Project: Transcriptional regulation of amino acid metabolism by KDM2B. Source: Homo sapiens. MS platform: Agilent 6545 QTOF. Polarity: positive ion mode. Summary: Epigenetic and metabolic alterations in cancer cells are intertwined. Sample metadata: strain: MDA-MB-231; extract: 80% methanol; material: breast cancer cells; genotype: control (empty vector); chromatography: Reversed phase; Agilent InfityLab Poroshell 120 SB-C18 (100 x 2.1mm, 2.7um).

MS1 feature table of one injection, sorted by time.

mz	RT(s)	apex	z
192.1225	507	4.2e5	-
86.0969	507	2.4e5	-
203.1273	507	2.3e5	-
189.1115	507	1.7e5	-
549.7803	508	1.6e5	-
129.0908	508	1.5e5	-
158.1172	508	4.4e5	-
167.0223	508	2.2e5	-
111.0805	508	2.2e5	-
201.1117	510	1.9e5	-
139.1115	510	1.6e5	-
128.1068	511	5.1e5	-
181.9867	511	4.5e5	-
778.8249	511	2.2e5	2
316.1749	511	1.6e5	-
299.9596	511	1.5e5	-
266.1014	511	1.5e5	-
215.1273	511	1.5e5	-
109.1012	513	6.7e5	-
299.6248	513	2.3e5	-
325.2076	514	2.0e5	-
172.9766	516	7.6e5	-
332.2061	516	4.0e5	-
549.3127	516	2.2e5	2
277.1178	516	1.7e5	-
360.2378	517	3.1e5	1
434.2741	517	1.8e5	1
406.2427	517	1.7e5	-
113.0962	518	2.1e5	-
317.2067	518	1.7e5	-
276.1795	518	3.2e5	-
794.8911	518	2.0e5	2
534.3117	518	1.7e5	1
359.2284	519	8.1e5	-
194.1171	519	4.7e5	-
530.2625	519	2.2e5	3
503.3054	520	3.1e5	1
183.1012	520	2.1e5	-
549.9116	520	2.1e5	-
687.1393	520	1.7e5	2
